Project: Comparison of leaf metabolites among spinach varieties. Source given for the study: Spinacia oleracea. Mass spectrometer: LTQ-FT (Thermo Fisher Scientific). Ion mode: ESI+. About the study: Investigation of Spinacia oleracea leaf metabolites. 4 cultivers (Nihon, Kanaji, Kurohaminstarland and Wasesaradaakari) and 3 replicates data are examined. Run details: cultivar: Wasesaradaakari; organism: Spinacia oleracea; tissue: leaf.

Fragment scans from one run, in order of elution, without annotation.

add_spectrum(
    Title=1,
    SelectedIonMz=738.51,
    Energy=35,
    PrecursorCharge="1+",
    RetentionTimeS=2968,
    x=[597.39],
    height=[100]
)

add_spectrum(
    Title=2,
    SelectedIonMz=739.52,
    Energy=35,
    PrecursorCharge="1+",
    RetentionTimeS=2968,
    x=[598.43,597.54],
    height=[100,24]
)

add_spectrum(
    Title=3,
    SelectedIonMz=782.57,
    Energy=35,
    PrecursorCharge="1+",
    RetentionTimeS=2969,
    x=[761.38,759.60,750.32,736.42,723.42,722.40,694.55,599.84,589.62,526.41,522.39,520.30,518.06,504.42,502.31,500.57,317.43,311.47],
    height=[20,15,15,19,18,25,30,23,22,19,16,21,27,47,100,22,15,37]
)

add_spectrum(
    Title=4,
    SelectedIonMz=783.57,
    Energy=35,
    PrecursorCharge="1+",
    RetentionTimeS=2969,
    x=[765.29,642.42,589.42,574.52,571.56,554.08,529.00,520.41,503.90,502.31,501.39,500.29,497.42,390.35,335.45,328.43,317.65,281.28],
    height=[6,8,7,33,30,17,8,20,100,23,8,13,8,6,10,9,9,9]
)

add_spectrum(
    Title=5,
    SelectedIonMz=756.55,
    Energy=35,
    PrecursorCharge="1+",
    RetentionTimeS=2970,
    x=[740.87,739.65,738.35,713.49,617.63,614.84,601.54,599.71,575.43,502.70,500.38,496.34,492.12,478.33,420.64,398.44,333.39,295.14],
    height=[29,47,16,18,14,21,17,15,24,16,100,32,13,28,14,11,20,15]
)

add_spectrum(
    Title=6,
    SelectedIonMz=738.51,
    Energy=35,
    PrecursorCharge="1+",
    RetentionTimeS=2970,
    x=[597.39],
    height=[100]
)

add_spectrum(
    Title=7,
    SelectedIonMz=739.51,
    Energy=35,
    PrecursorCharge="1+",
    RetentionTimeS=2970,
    x=[598.41,597.55],
    height=[100,26]
)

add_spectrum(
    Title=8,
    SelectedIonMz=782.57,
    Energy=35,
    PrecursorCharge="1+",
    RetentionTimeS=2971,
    x=[722.31,706.54,672.19,607.30,599.35,589.54,553.69,522.29,520.81,504.39,503.43,502.16,500.41,481.14,474.98,433.51,360.17,335.27],
    height=[15,20,22,18,48,32,58,57,32,53,85,39,100,26,28,15,33,17]
)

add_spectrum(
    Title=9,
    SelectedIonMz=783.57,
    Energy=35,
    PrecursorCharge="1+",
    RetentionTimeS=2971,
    x=[755.21,737.27,672.61,621.40,600.77,599.27,572.58,571.72,522.87,518.38,504.31,503.39,502.26,501.30,500.21,452.53,317.73,316.93],
    height=[15,8,8,29,11,22,13,10,16,36,27,100,97,30,18,13,16,8]
)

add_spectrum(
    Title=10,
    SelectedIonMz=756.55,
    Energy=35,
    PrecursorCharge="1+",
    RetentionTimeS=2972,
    x=[740.32,738.40,716.51,698.11,695.99,695.28,600.30,576.66,573.59,571.12,559.16,545.55,529.41,500.36,496.06,478.29,337.12,317.35],
    height=[21,24,42,17,18,23,49,15,16,37,18,15,33,82,100,54,19,19]
)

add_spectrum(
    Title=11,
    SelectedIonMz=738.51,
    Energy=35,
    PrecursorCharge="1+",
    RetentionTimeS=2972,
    x=[597.40],
    height=[100]
)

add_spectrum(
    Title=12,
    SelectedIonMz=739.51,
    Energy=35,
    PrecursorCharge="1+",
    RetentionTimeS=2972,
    x=[598.39,597.55],
    height=[100,25]
)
